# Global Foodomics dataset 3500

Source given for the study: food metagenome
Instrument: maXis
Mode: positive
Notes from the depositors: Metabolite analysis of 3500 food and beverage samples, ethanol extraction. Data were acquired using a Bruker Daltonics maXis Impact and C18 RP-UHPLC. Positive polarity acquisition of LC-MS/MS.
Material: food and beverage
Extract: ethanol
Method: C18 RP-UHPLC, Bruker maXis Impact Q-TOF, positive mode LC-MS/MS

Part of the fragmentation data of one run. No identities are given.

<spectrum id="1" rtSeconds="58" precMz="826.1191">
<mass>188.0711 189.0727 205.0986 206.1019 383.0963 441.1447 463.1263 622.0291 623.0301</mass>
<int>275 27 148 23 24 26 52 999 138</int>
</spectrum>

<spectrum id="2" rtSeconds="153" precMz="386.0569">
<mass>149.0957 205.0523 206.0518 223.0640 224.0706 239.0942 247.0635 248.0677 265.0744 266.0765 283.0852 284.0871 301.0982 345.0304 363.0450</mass>
<int>119 137 61 332 61 78 268 128 999 147 960 74 67 112 132</int>
</spectrum>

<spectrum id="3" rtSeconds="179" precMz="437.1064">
<mass>93.0573 108.0442 124.0850 156.0100 157.0114 186.0330 198.0567 204.0418 213.1114 279.0918 280.0953 298.0657 307.0726 317.0357 335.0471 336.0528 337.0426 353.0599 354.0600 371.0684 372.0743 373.0601</mass>
<int>70 162 231 410 50 254 77 399 55 999 114 143 68 286 740 108 75 578 88 983 96 106</int>
</spectrum>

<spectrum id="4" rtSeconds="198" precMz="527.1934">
<mass>181.0485 249.1082 250.1120 301.0733 302.0744 303.0681</mass>
<int>25 306 37 999 140 36</int>
</spectrum>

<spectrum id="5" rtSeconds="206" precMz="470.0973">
<mass>97.0291 163.0410 175.0039 185.0412 201.0100 219.0002 289.0734 290.0735 311.0519 327.0178 328.0174 337.0530 345.0269 346.0295 363.0388 364.0396 365.0453 381.0489 382.0558 405.0478 467.1470</mass>
<int>117 121 156 517 106 126 505 110 577 381 106 761 676 184 999 125 133 411 104 167 152</int>
</spectrum>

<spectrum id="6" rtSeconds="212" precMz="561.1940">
<mass>137.0602 161.0611 163.0741 181.0507 181.0836 185.0591 202.0605 203.0526 207.0950 366.1243 399.1403 559.1736 561.1879</mass>
<int>103 103 114 187 118 118 173 377 151 138 98 103 999</int>
</spectrum>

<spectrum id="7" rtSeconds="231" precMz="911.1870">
<mass>287.0555 288.0593 289.0612 449.1082 450.1096 463.0876 464.0910</mass>
<int>999 132 21 223 47 229 40</int>
</spectrum>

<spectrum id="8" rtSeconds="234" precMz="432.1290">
<mass>106.0285 115.0381 119.0508 123.1157 124.0403 147.0449 148.0467 159.0661 216.1221 268.0845 271.0603 272.0630 273.0614 287.0578 303.0522 304.0554</mass>
<int>39 30 41 28 88 362 39 46 239 56 999 130 21 28 234 22</int>
</spectrum>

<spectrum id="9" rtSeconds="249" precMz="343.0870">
<mass>131.0479 140.0472 142.0255 155.0713 159.0434 181.0492 182.0532 187.0398 199.0598 205.0619 221.0585 223.0760 224.0804 233.0595 239.0716 249.0539 251.0708 261.0569 267.0629 277.0505 279.0653 295.0598</mass>
<int>43 119 41 45 47 999 84 35 24 69 49 130 31 101 28 81 102 29 26 28 134 51</int>
</spectrum>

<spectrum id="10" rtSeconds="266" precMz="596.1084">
<mass>147.0456 153.0182 163.0387 177.0557 179.0326 181.0484 193.0182 207.0647 237.0066 287.0546 288.0576 289.0706 290.0737 311.0508 327.0179 345.0272 346.0302 363.0358 381.0525 489.0476 497.0398 507.0596</mass>
<int>38 109 193 35 21 20 20 80 44 929 125 999 162 93 78 163 30 169 109 37 21 42</int>
</spectrum>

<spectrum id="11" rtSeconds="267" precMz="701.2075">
<mass>153.0188 163.0390 177.0542 181.0490 289.0705 290.0745 291.0738 343.1021</mass>
<int>62 68 39 171 999 175 34 24</int>
</spectrum>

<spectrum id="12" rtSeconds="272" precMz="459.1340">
<mass>94.0657 108.0437 122.0726 124.0865 153.0538 156.0110 181.0495 182.0523 186.0322 204.0433 213.0788 213.1151 214.0849 215.0879 245.0679 246.0710 272.0900 279.0881 304.0826 336.0548 417.2115 459.1331</mass>
<int>33 191 28 191 164 43 564 55 161 269 31 29 289 40 999 128 38 39 47 62 24 170</int>
</spectrum>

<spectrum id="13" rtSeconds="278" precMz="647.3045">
<mass>163.0406 177.0544 181.0480 287.0568 335.1473 336.1521 337.1558 367.2077</mass>
<int>36 40 144 36 999 160 43 43</int>
</spectrum>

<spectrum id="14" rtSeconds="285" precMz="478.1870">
<mass>219.0809 245.0617 255.0636 289.0527 290.0582 291.0587 323.0609 435.2003</mass>
<int>61 107 130 999 87 58 40 120</int>
</spectrum>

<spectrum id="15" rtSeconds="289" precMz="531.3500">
<mass>145.0252 163.0391 164.0392 177.0545 203.0497 273.0737 351.2869 352.2860 411.1562 529.2049 529.3308 531.3505</mass>
<int>51 530 54 49 105 101 184 53 42 152 109 999</int>
</spectrum>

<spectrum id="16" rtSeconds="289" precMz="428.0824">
<mass>147.0446 153.0192 203.0530 245.0633 273.0758 274.0818 287.0316 287.0576 289.0535 290.0560 305.0336 311.0215 329.0291 330.0352 347.0435 348.0459 365.0514 366.0609 425.1829 425.2513 426.1857 426.2462</mass>
<int>254 353 63 139 649 74 79 65 999 124 53 225 213 98 411 63 231 70 147 195 64 50</int>
</spectrum>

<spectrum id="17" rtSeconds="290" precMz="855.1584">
<mass>163.0413 181.0518 273.0747 311.0255 329.0337 330.0365 347.0450 348.0449 349.0381 365.0529 366.0569 475.0783 481.0501 539.1022 541.0784 559.0946 569.1071 583.0913 584.0933 601.1021 602.1052 603.1089</mass>
<int>64 74 462 113 361 90 361 90 52 344 63 84 57 77 109 91 120 771 339 999 393 115</int>
</spectrum>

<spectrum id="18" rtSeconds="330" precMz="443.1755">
<mass>124.0867 125.0894 186.0324 196.0743 204.0433 213.0782 214.0838 228.1389 241.1110 242.1185 254.1164 255.1219 256.1327 257.1406 258.1448 259.1501 260.1284 272.1274 288.1226 289.1264 290.1309 443.1741</mass>
<int>260 25 86 34 155 197 88 77 50 93 45 29 254 999 233 28 69 66 979 193 28 201</int>
</spectrum>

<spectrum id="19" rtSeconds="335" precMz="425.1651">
<mass>124.0872 181.0893 186.0321 195.1043 196.1119 197.1136 204.0435 210.0912 223.1010 224.1067 225.1087 238.1224 239.1302 240.1368 242.1167 254.1172 255.0888 255.1207 270.1127 271.1170 312.0635 425.1641</mass>
<int>647 126 391 504 523 62 685 61 62 973 200 198 358 296 227 632 469 129 999 173 68 607</int>
</spectrum>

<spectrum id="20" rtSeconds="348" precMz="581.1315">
<mass>327.0506 345.0626 346.0694 360.0858 373.0261 375.1078 376.1137 413.0609 431.0684 449.0815 467.0835 468.0868</mass>
<int>80 291 70 122 48 999 138 47 88 229 171 59</int>
</spectrum>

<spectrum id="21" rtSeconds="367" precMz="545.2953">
<mass>184.0739 221.1203 222.1231 253.1092 289.1791 290.1902 319.1573 321.1730 322.1758 406.1400 407.1530 408.1584 459.1849 461.1992 475.2151 476.2229 477.2320 543.2801 545.2950</mass>
<int>37 217 42 69 31 25 64 383 97 20 130 37 29 42 32 60 49 453 999</int>
</spectrum>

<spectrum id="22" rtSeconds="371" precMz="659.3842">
<mass>195.0697 211.0661 213.0808 225.0821 229.0743 231.0923 243.0899 247.0847 248.0901 261.1010 331.1576 333.2032 334.2049 335.2608 349.1699 350.1731 351.1768 355.1887 367.1804 368.1816 385.1894 659.3819</mass>
<int>66 118 122 37 223 98 108 239 34 104 84 229 32 32 999 261 47 28 878 209 67 187</int>
</spectrum>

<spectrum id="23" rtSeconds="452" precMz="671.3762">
<mass>184.0697 671.3766</mass>
<int>11 999</int>
</spectrum>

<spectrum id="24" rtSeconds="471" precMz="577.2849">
<mass>124.0875 133.1009 146.0963 147.1038 148.1072 158.0995 186.0359 188.1181 204.0438 226.1589 257.1419 268.1687 269.1736 279.0911 332.1329 343.1233 411.1840 413.2010 414.2041 415.1993 575.4114 577.2846</mass>
<int>204 115 45 622 64 49 70 47 61 112 181 160 52 40 47 87 39 999 236 89 164 170</int>
</spectrum>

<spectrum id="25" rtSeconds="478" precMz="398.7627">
<mass>71.9532 86.0944 124.9994 163.0154 184.0713 295.2011 313.2106 314.2101 319.1942 320.1984 331.2175 337.2047 338.2072 339.2083 355.2149</mass>
<int>44 57 127 224 86 43 92 43 591 149 60 999 181 56 99</int>
</spectrum>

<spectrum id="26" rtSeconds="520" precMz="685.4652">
<mass>184.0737 335.2592 351.2134 352.2203 407.2397 682.4336 683.4426 685.4651</mass>
<int>317 34 154 55 149 32 56 999</int>
</spectrum>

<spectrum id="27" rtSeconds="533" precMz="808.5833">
<mass>146.9818 184.0734 185.0766 601.5203 623.5016 624.5054 627.5348 747.4944 748.4946 806.5668 808.5844</mass>
<int>143 999 46 35 79 36 44 76 45 129 104</int>
</spectrum>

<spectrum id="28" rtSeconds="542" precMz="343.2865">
<mass>86.0968 124.9992 184.0727 264.2677 265.2715 266.2796</mass>
<int>124 187 999 403 57 43</int>
</spectrum>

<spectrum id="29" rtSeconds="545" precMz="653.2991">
<mass>503.2432 565.2456 566.2422 567.2501 573.2502 594.2762 607.2542 633.2692 653.2979</mass>
<int>91 999 298 99 74 82 97 43 503</int>
</spectrum>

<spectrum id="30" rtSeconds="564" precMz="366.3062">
<mass>86.0978 124.9989 184.0733 185.0744 264.2686 265.2731 284.2952</mass>
<int>79 202 999 39 829 111 54</int>
</spectrum>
